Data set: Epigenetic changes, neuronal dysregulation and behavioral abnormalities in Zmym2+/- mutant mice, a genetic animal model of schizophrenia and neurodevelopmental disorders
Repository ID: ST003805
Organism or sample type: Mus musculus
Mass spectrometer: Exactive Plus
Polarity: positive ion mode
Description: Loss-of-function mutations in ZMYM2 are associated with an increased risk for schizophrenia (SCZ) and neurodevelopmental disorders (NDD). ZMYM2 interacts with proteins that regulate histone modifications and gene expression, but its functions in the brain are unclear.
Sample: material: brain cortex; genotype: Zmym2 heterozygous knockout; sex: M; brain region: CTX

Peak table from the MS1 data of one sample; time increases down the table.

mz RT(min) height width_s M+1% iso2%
865.677 10.50 1.6e5 3 54 -
715.587 10.51 7.7e4 10 - -
978.572 10.53 1.4e5 5 172 -
675.592 10.53 1.4e5 4 48 -
657.581 10.54 6.3e5 4 45 -
673.555 10.54 1.3e5 3 48 -
666.641 10.54 1.1e5 4 - -
670.636 10.54 1.0e5 4 49 -
652.625 10.55 2.1e5 4 46 -
367.321 10.55 1.9e5 4 26 -
830.664 10.56 2.8e5 3 70 22
369.337 10.56 1.7e5 5 - -
710.631 10.56 9.5e4 9 - -
637.614 10.56 2.0e5 3 47 -
636.667 10.56 8.3e4 3 48 -
383.331 10.56 8.1e4 5 - -
659.596 10.57 3.4e5 5 48 11
668.657 10.57 9.5e4 4 - -
979.672 10.57 2.7e5 4 54 22
962.681 10.57 1.8e5 4 53 -
654.640 10.58 7.9e4 5 - -
833.586 10.59 9.8e4 4 - -
817.613 10.59 3.4e5 4 57 -
507.515 10.59 3.1e5 7 39 -
826.673 10.59 9.0e4 3 67 -
974.759 10.60 1.3e5 4 - -
898.728 10.61 5.8e5 4 64 21
545.472 10.61 8.2e4 7 - -
975.763 10.61 8.2e4 6 - -
524.541 10.62 4.7e5 7 42 -
529.497 10.62 3.2e5 6 38 -
683.596 10.63 1.4e5 3 - -
891.691 10.63 7.5e4 7 75 -
617.549 10.63 2.2e5 5 43 -
1048.775 10.64 7.8e4 5 61 -
612.594 10.64 3.1e5 5 45 -
685.613 10.65 1.3e5 5 - -
397.368 10.66 8.6e4 175 - -
717.579 10.67 1.4e5 3 45 -
696.651 10.67 5.7e5 4 50 10
710.667 10.67 1.4e5 4 46 -
896.638 10.67 1.2e5 4 - -
874.655 10.68 5.8e5 5 55 17
512.542 10.68 8.9e4 3 - -
517.497 10.68 8.9e4 6 50 -
788.654 10.68 1.8e5 3 57 -
824.658 10.68 8.3e4 5 - -
555.512 10.69 6.6e5 5 39 9
533.531 10.69 3.7e5 4 42 -
564.573 10.69 3.4e5 5 - -
571.487 10.69 1.8e5 4 50 -
733.577 10.69 1.6e5 4 - -
712.646 10.69 7.1e5 5 48 -
717.603 10.70 4.2e5 6 47 13
726.662 10.70 2.0e5 6 46 -
743.597 10.71 9.7e4 4 - -
714.653 10.71 8.2e4 6 - -
628.589 10.71 2.6e5 9 - -
633.545 10.72 1.4e5 9 - -
922.728 10.72 1.2e5 4 65 -
1024.775 10.72 1.1e5 4 73 -
727.623 10.72 3.9e5 4 51 12
629.592 10.72 1.1e5 11 - -
1000.775 10.72 9.4e4 9 - -
702.674 10.72 7.9e4 5 - -
649.519 10.72 7.8e4 8 - -
722.667 10.73 2.5e5 3 48 -
832.716 10.73 1.1e5 4 61 -
746.701 10.76 7.6e4 7 48 -
851.696 10.77 7.8e4 3 65 -
886.728 10.77 2.9e5 4 72 21
1074.791 10.78 3.7e5 3 76 30
538.557 10.79 3.3e5 8 - -
626.610 10.79 2.2e5 9 44 -
631.565 10.79 1.3e5 8 - -
576.573 10.80 2.3e5 6 42 -
751.623 10.81 1.1e5 3 44 -
581.529 10.81 1.1e5 6 - -
539.560 10.81 1.4e5 7 - -
544.515 10.82 9.6e4 5 - -
738.662 10.83 1.8e5 6 53 -
743.619 10.83 1.4e5 7 49 -
543.513 10.83 2.4e5 7 - -
521.531 10.83 1.9e5 7 - -
976.775 10.84 8.3e4 9 - -
659.596 10.85 8.3e4 4 - -
1050.791 10.86 5.3e5 4 67 26
715.622 10.87 1.4e5 4 44 -
710.667 10.88 9.7e4 4 51 -
532.516 10.89 9.2e4 5 - -
547.546 10.89 9.2e4 6 - -
570.531 10.89 7.7e4 5 - -
526.557 10.89 2.1e5 4 - -
509.530 10.89 9.0e4 5 - -
564.573 10.90 3.5e5 8 - -
661.612 10.90 1.1e5 4 56 -
643.608 10.90 9.3e4 9 - -
547.488 10.90 8.0e4 5 - -
531.512 10.90 2.4e5 5 - -
842.709 10.91 1.3e5 7 63 -
642.605 10.91 2.0e5 10 - -
569.528 10.91 1.7e5 7 - -
647.560 10.91 1.3e5 11 49 -
527.561 10.91 8.0e4 5 - -
847.665 10.92 1.1e5 7 68 -
685.612 10.93 1.3e5 5 44 -
703.625 10.94 1.3e5 5 - -
698.667 10.95 9.3e4 5 - -
842.747 10.95 7.9e4 5 60 -
645.580 10.96 1.8e5 7 - -
687.627 10.96 1.5e5 5 54 -
900.744 10.97 4.4e5 4 62 22
1002.791 10.97 5.7e5 4 66 24
640.625 10.97 2.9e5 8 48 -
646.584 10.97 8.4e4 7 - -
764.678 10.98 1.5e5 5 44 -
566.624 10.98 8.6e4 8 - -
769.634 10.98 1.1e5 5 - -
1026.791 11.01 1.3e5 4 76 -
752.678 11.01 1.5e5 6 - -
693.546 11.01 1.1e5 8 - -
688.590 11.01 9.5e4 5 - -
1076.807 11.01 1.6e5 7 76 29
757.633 11.01 1.1e5 6 52 -
573.503 11.03 1.4e5 6 40 -
552.573 11.04 7.2e5 6 41 8
557.528 11.04 4.2e5 6 44 -
535.546 11.04 3.9e5 4 39 -
753.681 11.04 7.8e4 6 - -
738.698 11.06 1.8e5 4 56 -
745.609 11.06 1.8e5 3 61 28
740.678 11.06 6.3e5 6 51 12
761.609 11.07 1.2e5 4 - -
861.681 11.07 1.0e5 8 73 -
745.636 11.07 3.1e5 5 51 13
1052.806 11.09 2.9e5 5 75 -
856.725 11.09 1.4e5 7 - -
545.528 11.09 9.5e4 5 37 -
1028.807 11.09 4.4e5 4 73 27
583.544 11.10 4.4e5 5 41 9
592.604 11.10 2.5e5 4 - -
561.562 11.10 2.2e5 5 40 -
661.576 11.10 1.3e5 7 51 44
540.573 11.10 1.1e5 5 - -
600.521 11.10 9.4e4 7 54 -
857.728 11.10 9.1e4 7 - -
755.655 11.10 8.3e4 5 58 -
599.518 11.11 1.1e5 5 - -
656.620 11.12 3.0e5 7 49 -
853.684 11.13 1.7e5 3 74 28
978.790 11.13 1.6e5 4 80 -
278.233 11.13 8.7e4 125 - -
868.724 11.13 8.4e4 11 83 -
790.693 11.13 7.9e4 6 - -
778.693 11.16 2.0e5 5 49 -
783.649 11.16 1.4e5 5 49 -
771.649 11.18 3.6e5 5 51 -
787.624 11.18 1.2e5 4 - -
766.693 11.19 5.0e5 5 53 -
1004.806 11.20 3.0e5 7 - -
604.604 11.20 1.9e5 6 41 -
659.596 11.20 1.6e5 9 50 -
609.559 11.20 9.0e4 8 - -
655.644 11.20 1.5e5 9 - -
654.641 11.22 3.0e5 9 - -
566.589 11.22 4.7e5 6 40 7
754.693 11.22 4.1e5 5 50 14
571.544 11.22 2.0e5 7 - -
549.562 11.22 2.0e5 5 - -
759.649 11.22 2.0e5 6 53 -
1079.826 11.22 1.7e5 7 - -
331.340 11.22 1.3e5 83 - -
885.676 11.22 1.6e5 3 60 -
775.624 11.22 9.3e4 4 56 -
1005.810 11.24 2.1e5 7 - -
572.547 11.25 9.2e4 7 - -
891.669 11.25 7.9e4 7 - -
372.321 11.25 7.5e4 228 - -
870.741 11.25 2.1e5 8 62 -
272.295 11.25 1.7e5 260 - -
286.311 11.25 9.0e4 80 - -
875.696 11.26 1.7e5 8 57 -
761.589 11.26 9.7e4 38 - -
1078.822 11.28 2.0e5 7 - -
1080.830 11.28 7.6e4 4 - -
442.302 11.28 3.1e5 244 - -
360.324 11.29 2.1e5 209 - -
569.434 11.29 1.3e5 76 - -
592.604 11.30 2.9e5 7 - -
559.544 11.30 1.5e5 5 42 -
670.636 11.30 1.5e5 10 52 -
597.559 11.30 1.4e5 5 - -
809.665 11.30 7.6e4 6 - -
1031.825 11.30 3.3e5 5 37 -
554.588 11.30 2.0e5 5 37 -
804.709 11.30 9.3e4 6 55 -
388.343 11.30 8.4e4 274 - -
1030.822 11.31 4.7e5 5 - -
570.439 11.31 1.1e5 76 - -
330.337 11.32 4.8e5 94 - -
